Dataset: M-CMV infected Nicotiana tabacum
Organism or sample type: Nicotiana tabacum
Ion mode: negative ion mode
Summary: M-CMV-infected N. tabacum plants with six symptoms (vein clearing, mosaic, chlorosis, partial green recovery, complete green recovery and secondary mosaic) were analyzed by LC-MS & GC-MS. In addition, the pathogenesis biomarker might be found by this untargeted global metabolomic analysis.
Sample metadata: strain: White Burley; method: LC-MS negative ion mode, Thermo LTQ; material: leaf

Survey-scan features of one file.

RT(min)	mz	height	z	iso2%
5.78	965.8	4.1e3	-	-
5.78	857.4	3.7e3	-	-
5.78	676.5	3.7e3	-	-
5.78	733.7	3.7e3	-	-
5.78	933.6	2.1e3	-	-
5.78	104.0	2.1e3	-	-
5.78	850.7	2.1e3	-	-
5.78	483.4	1.7e3	-	-
5.78	914.5	1.6e3	-	-
5.78	439.6	1.6e3	-	-
5.78	736.9	1.5e3	-	-
5.78	779.5	3.2e3	1	-
5.78	943.7	2.8e3	-	-
5.78	801.6	2.2e3	-	-
5.78	803.8	2.1e3	-	-
5.78	363.3	2.0e3	-	-
5.79	111.1	3.0e3	-	-
5.79	690.4	2.9e3	-	-
5.79	767.7	2.2e3	-	-
5.79	921.8	1.4e3	-	-
5.79	617.8	1.1e3	-	-
5.80	592.4	3.3e3	-	-
5.80	695.3	2.4e3	-	-
5.80	484.3	9.3e2	-	-
5.80	277.4	5.5e3	-	-
5.80	539.2	5.0e3	-	-
5.80	462.7	3.8e3	-	-
5.80	917.3	2.1e3	-	-
5.81	853.6	6.8e3	1	-
5.81	800.5	5.0e3	-	-
5.81	314.4	4.2e3	-	-
5.81	844.5	3.4e3	-	-
5.81	675.5	2.9e3	-	-
5.81	684.8	2.7e3	-	-
5.81	326.3	2.7e3	-	-
5.81	683.6	2.3e3	-	-
5.81	223.2	1.5e3	-	-
5.81	953.4	1.5e3	-	-
5.82	931.7	5.7e3	-	-
5.82	689.2	5.4e3	-	-
5.82	527.6	5.3e3	1	-
5.82	904.5	4.4e3	-	-
5.82	753.6	3.7e3	-	-
5.82	846.1	3.6e3	-	-
5.82	758.1	3.4e3	-	-
5.82	749.3	3.2e3	-	-
5.82	539.6	3.2e3	-	-
5.82	811.7	2.6e3	-	-
5.82	497.5	2.5e3	-	-
5.82	188.2	2.3e3	-	-
5.82	734.7	1.9e3	-	-
5.82	861.8	4.6e3	-	-
5.82	136.1	4.2e3	-	-
5.82	913.5	4.1e3	-	-
5.82	903.5	3.8e3	-	-
5.82	144.2	3.7e3	-	-
5.82	384.5	3.3e3	-	-
5.82	770.8	2.1e3	-	-
5.82	361.5	1.9e3	-	-
5.82	156.3	1.8e3	-	-
5.82	132.2	1.8e3	-	-
5.83	713.6	4.4e3	-	-
5.83	478.5	4.2e3	-	-
5.83	420.9	3.4e3	-	-
5.83	503.3	2.6e3	-	-
5.83	116.0	2.4e3	-	-
5.83	623.7	2.3e3	-	-
5.83	738.9	2.3e3	-	-
5.83	94.0	2.1e3	-	-
5.83	482.5	2.0e3	-	-
5.83	270.8	1.7e3	-	-
5.83	494.6	1.4e3	-	-
5.83	797.8	1.2e3	-	-
5.84	731.7	5.6e3	-	-
5.84	399.3	5.5e3	-	-
5.84	990.0	5.1e3	-	-
5.84	671.6	4.7e3	-	-
5.84	411.5	4.2e3	-	-
5.84	640.4	3.5e3	-	-
5.84	389.1	3.2e3	-	-
5.84	432.5	2.7e3	-	-
5.84	676.8	2.6e3	-	-
5.84	198.2	2.6e3	-	-
5.84	335.5	2.0e3	-	-
5.84	267.3	1.3e3	-	-
5.84	895.9	1.0e3	-	-
5.85	752.4	6.0e3	-	-
5.85	592.7	6.0e3	-	-
5.85	374.8	5.8e3	-	-
5.85	712.6	5.0e3	-	-
5.85	707.6	4.2e3	-	-
5.85	642.6	4.2e3	-	-
5.85	708.9	3.9e3	-	-
5.85	793.6	3.6e3	-	-
5.85	690.0	3.5e3	-	-
5.85	657.5	3.1e3	-	-
5.85	727.6	2.9e3	-	-
5.85	851.6	2.7e3	-	-
5.85	479.6	2.4e3	-	-
5.85	672.2	2.4e3	-	-
5.85	496.5	1.7e3	-	-
5.85	978.4	1.7e3	-	-
5.85	927.5	1.5e3	-	-
5.85	265.2	1.5e3	-	-
5.85	626.8	1.3e3	-	-
5.85	662.9	7.2e3	-	-
5.85	384.9	4.6e3	-	-
5.85	394.0	3.0e3	-	-
5.85	703.5	2.9e3	-	-
5.85	827.8	2.3e3	-	-
5.85	323.3	2.1e3	-	-
5.85	725.7	2.1e3	-	-
5.85	673.2	2.0e3	-	-
5.85	824.5	1.9e3	-	-
5.85	692.0	1.7e3	-	-
5.86	682.5	5.6e3	1	-
5.86	668.6	4.7e3	-	-
5.86	460.6	4.4e3	-	-
5.86	477.6	4.2e3	-	-
5.86	835.7	3.8e3	1	-
5.86	943.7	3.8e3	-	-
5.86	397.6	2.8e3	-	-
5.86	174.0	2.3e3	-	-
5.86	781.6	2.2e3	-	-
5.86	100.1	2.0e3	-	-
5.86	918.4	1.9e3	-	-
5.86	451.5	1.7e3	-	-
5.86	613.4	1.6e3	-	-
5.86	235.3	1.3e3	-	-
5.87	606.8	6.0e3	-	-
5.87	681.6	4.8e3	-	-
5.87	741.6	3.6e3	-	-
5.87	787.7	3.4e3	-	-
5.87	148.1	3.3e3	-	-
5.87	379.6	3.3e3	-	-
5.87	349.4	3.1e3	-	-
5.87	844.9	3.0e3	-	-
5.87	932.3	2.9e3	-	-
5.87	684.4	2.8e3	-	-
5.87	674.8	2.7e3	-	-
5.87	434.5	2.6e3	-	-
5.87	825.6	2.4e3	-	-
5.87	855.9	2.4e3	1	-
5.87	168.1	2.4e3	-	-
5.87	739.7	2.3e3	-	-
5.87	381.5	2.2e3	-	-
5.87	537.3	2.2e3	-	-
5.87	804.6	2.1e3	-	-
5.87	409.8	2.1e3	-	-
5.87	591.6	1.9e3	-	-
5.87	351.5	1.9e3	-	-
5.87	130.1	1.9e3	-	-
5.87	966.9	1.7e3	-	-
5.87	965.6	1.6e3	-	-
5.87	700.4	1.6e3	-	-
5.87	755.6	1.3e3	-	-
5.87	139.1	1.1e3	-	-
5.87	356.4	7.1e3	-	-
5.87	742.9	4.4e3	-	-
5.87	418.6	4.0e3	-	-
5.87	708.6	3.7e3	-	-
5.87	643.8	3.6e3	-	-
5.87	942.9	3.4e3	-	-
5.87	701.6	3.3e3	-	-
5.87	729.7	3.1e3	-	-
5.87	776.6	3.1e3	-	-
5.87	425.5	2.9e3	-	-
5.87	702.5	2.7e3	-	-
5.87	466.6	2.5e3	-	-
5.87	687.8	2.4e3	-	-
5.87	523.5	2.3e3	-	-
5.87	652.7	2.2e3	-	-
5.87	707.2	2.1e3	-	-
5.87	413.0	1.9e3	-	-
5.87	313.4	1.9e3	-	-
5.87	538.6	1.8e3	-	-
5.87	726.8	1.7e3	-	-
5.87	408.9	1.7e3	-	-
5.87	386.5	1.5e3	-	-
5.87	903.7	1.4e3	-	-
5.87	815.5	1.3e3	-	-
5.88	372.7	5.6e3	-	-
5.88	695.3	5.1e3	1	-
5.88	788.9	4.8e3	-	-
5.88	491.3	4.2e3	-	-
5.88	829.9	3.7e3	-	-
5.88	125.0	2.9e3	-	-
5.88	881.4	2.3e3	-	-
5.88	128.1	2.2e3	-	-
5.88	337.4	1.8e3	-	-
5.88	421.5	1.8e3	-	-
5.88	609.6	1.6e3	-	-
5.88	377.4	9.0e2	-	-
5.89	106.2	7.1e3	-	-
5.89	392.8	6.0e3	-	-
5.89	664.9	6.0e3	1	-
5.89	637.8	5.2e3	-	-
5.89	655.6	4.9e3	-	-
5.89	850.5	2.5e3	-	-
5.89	271.3	2.4e3	-	-
5.89	249.4	2.3e3	-	-
5.89	191.2	2.2e3	-	-
5.89	699.5	1.9e3	-	-
5.89	267.2	1.9e3	-	-
5.89	521.7	1.9e3	-	-
5.89	629.0	1.6e3	-	-
5.89	610.6	1.4e3	-	-
5.89	685.4	7.2e3	-	-
5.89	618.7	5.9e3	-	-
5.89	695.6	4.2e3	-	-
5.89	694.8	3.9e3	-	-
5.89	374.4	3.2e3	-	-
5.89	687.2	3.0e3	-	-
5.89	583.4	2.3e3	-	-
5.89	723.7	2.0e3	-	-
5.89	170.2	1.6e3	-	-
5.89	740.8	1.5e3	-	-
5.89	883.6	1.5e3	-	-
5.89	919.9	9.0e2	-	-
5.90	506.6	7.1e3	-	-
5.90	465.5	5.8e3	-	-
5.90	666.9	5.0e3	-	-
5.90	505.6	4.8e3	-	-
5.90	420.5	3.8e3	-	-
5.90	682.8	3.4e3	-	-
5.90	748.4	3.3e3	-	-
5.90	697.4	3.1e3	-	-
5.90	270.4	2.6e3	-	-
5.90	803.6	2.4e3	-	-
5.90	767.3	2.1e3	-	-
5.90	296.7	1.9e3	-	-
5.91	369.4	6.2e3	-	-
5.91	278.4	5.6e3	-	-
5.91	640.0	4.6e3	-	-
5.91	680.9	4.2e3	-	-
5.91	607.7	3.2e3	-	-
5.91	829.5	3.0e3	-	-
5.91	828.8	2.8e3	-	-
5.91	826.8	2.6e3	-	-
5.91	439.5	2.2e3	-	-
5.91	201.2	2.1e3	-	-
5.91	971.8	2.1e3	-	-
5.91	958.9	1.5e3	-	-
5.91	118.1	1.4e3	-	-
5.91	321.5	1.3e3	-	-
5.92	334.5	6.3e3	-	-
5.92	370.6	3.0e3	-	-
5.92	765.6	2.8e3	-	-
5.92	500.6	1.8e3	-	-
5.92	705.9	1.8e3	-	-
5.92	504.6	1.7e3	-	-
5.92	905.7	1.0e3	-	-
5.93	371.4	3.8e3	-	-
5.93	750.8	3.5e3	-	-
5.93	693.4	3.5e3	-	-
5.93	770.7	3.4e3	1	-
5.93	909.4	3.4e3	1	-
5.93	641.1	3.3e3	-	-
5.93	418.7	3.2e3	-	-
5.93	724.7	2.2e3	-	-
5.93	677.8	2.0e3	-	-
5.93	499.6	3.2e3	-	-
5.93	413.4	3.2e3	-	-
5.93	954.8	2.2e3	-	-
5.93	627.6	1.7e3	-	-
5.93	424.6	1.2e3	-	-
5.94	395.5	4.5e3	-	-
5.94	752.5	4.5e3	-	-
5.94	857.8	3.3e3	-	-
5.94	464.1	2.8e3	-	-
5.94	856.6	2.2e3	-	-
5.94	843.8	1.8e3	-	-
5.94	679.9	1.6e3	-	-
5.94	193.2	1.4e3	-	-
5.94	410.6	1.2e3	-	-
5.94	502.4	1.1e3	-	-
5.95	884.4	5.6e3	-	-
5.95	494.5	3.1e3	-	-
5.95	534.9	2.4e3	-	-
5.95	250.4	2.3e3	-	-
5.95	207.1	1.7e3	-	-
5.95	893.7	1.3e3	-	-
5.95	728.7	1.1e3	-	-
5.95	527.5	7.3e3	-	-
5.95	777.6	4.5e3	1	-
5.95	694.3	2.0e3	-	-
5.95	579.6	7.8e2	-	-
5.96	777.3	4.5e3	1	-
5.96	491.4	3.3e3	-	-
5.96	844.8	2.4e3	-	-
5.96	813.7	1.2e3	-	-
5.96	349.3	1.0e3	-	-
5.97	581.6	7.3e3	-	-
5.97	672.6	3.7e3	-	-
5.97	889.4	3.5e3	-	-
5.97	630.8	3.2e3	-	-
5.97	610.6	1.7e3	-	-
5.97	912.4	1.4e3	-	-
5.97	351.4	1.1e3	-	-
5.98	795.7	2.7e3	1	-
5.98	613.4	2.4e3	-	-
5.98	725.7	1.9e3	-	-
5.98	326.5	1.7e3	-	-
5.98	493.5	1.6e3	-	-
5.99	807.4	3.8e3	-	-
5.99	664.0	2.4e3	-	-
5.99	538.6	1.0e3	-	-
5.99	506.2	6.0e3	-	-
5.99	582.4	4.4e3	-	-
5.99	679.7	2.9e3	-	-
5.99	711.5	2.7e3	-	-
5.99	342.5	2.3e3	-	-
5.99	211.2	1.9e3	-	-
5.99	452.6	1.5e3	-	-
5.99	535.9	9.9e2	-	-
6.00	358.5	5.0e3	-	-
6.00	395.3	3.4e3	-	-
6.00	425.4	2.8e3	-	-
6.00	969.5	2.0e3	-	-
6.00	498.6	1.9e3	-	-
6.00	705.7	1.6e3	-	-
6.00	936.9	1.2e3	-	-
6.00	539.5	1.1e3	-	-
6.00	735.6	1.0e3	-	-
6.00	203.1	9.1e2	-	-
6.01	315.0	7.0e3	-	-
6.01	352.5	5.9e3	-	-
6.01	241.3	4.8e3	-	-
6.01	372.7	3.5e3	-	-
6.01	686.8	3.1e3	-	-
6.01	658.5	3.0e3	-	-
6.01	693.7	2.0e3	-	-
6.01	451.6	1.9e3	-	-
6.01	715.7	1.8e3	-	-
6.01	891.2	1.7e3	-	-
6.01	929.9	1.6e3	-	-
6.01	977.5	1.6e3	-	-
6.01	946.6	1.5e3	-	-
6.01	858.6	6.5e3	-	-
6.01	398.7	6.0e3	-	-
6.01	138.1	5.2e3	-	-
6.01	507.9	2.9e3	-	-
6.01	693.1	2.3e3	-	-
6.01	684.8	2.2e3	-	-
6.01	547.5	1.7e3	-	-
6.01	585.7	1.3e3	-	-
6.02	461.6	6.2e3	1	-
6.02	172.4	4.9e3	-	-
6.02	595.5	4.8e3	-	-
6.02	917.4	2.5e3	-	-
6.02	688.1	2.2e3	-	-
6.02	657.4	2.1e3	-	-
6.02	702.8	2.0e3	-	-
6.02	200.2	1.6e3	-	-
6.02	450.6	1.3e3	-	-
6.03	501.5	3.7e3	1	-
6.03	970.7	2.9e3	-	-
6.03	703.6	2.4e3	-	-
6.03	890.3	2.3e3	-	-
6.03	666.0	2.1e3	-	-
6.03	892.9	2.1e3	-	-
6.03	911.9	1.7e3	-	-
6.03	652.7	1.6e3	-	-
6.03	783.7	1.6e3	-	-
6.03	740.7	1.2e3	-	-
6.03	303.4	1.1e3	-	-
6.04	863.3	5.2e3	-	-
6.04	779.6	3.7e3	-	-
6.04	954.6	2.9e3	-	-
6.04	703.8	2.7e3	1	-
6.04	853.7	2.6e3	-	-
6.04	777.0	2.6e3	-	-
6.04	358.0	2.4e3	-	-
6.04	326.6	2.2e3	-	-
6.04	553.5	1.9e3	-	-
6.04	438.6	1.7e3	-	-
6.04	904.9	1.7e3	-	-
6.04	865.6	1.7e3	-	-
6.04	108.0	1.5e3	-	-
6.04	466.8	1.5e3	-	-
6.04	958.8	1.3e3	-	-
6.05	479.9	2.7e3	-	-
6.05	953.3	2.2e3	-	-
6.05	666.4	2.1e3	-	-
6.05	182.2	2.1e3	-	-
6.05	642.5	1.9e3	-	-
6.05	483.4	1.1e3	-	-
6.05	381.5	2.5e3	-	-
6.05	382.6	1.7e3	-	-
6.05	799.6	1.5e3	-	-
6.05	521.6	1.4e3	-	-
6.05	903.7	1.1e3	-	-
6.06	423.5	6.2e3	-	-
6.06	670.5	6.0e3	-	-
6.06	298.5	5.5e3	-	-
6.06	720.7	4.5e3	-	-
6.06	437.5	4.3e3	-	-
6.06	707.5	3.2e3	-	-
6.06	803.5	2.4e3	-	-
6.06	915.6	2.3e3	1	-
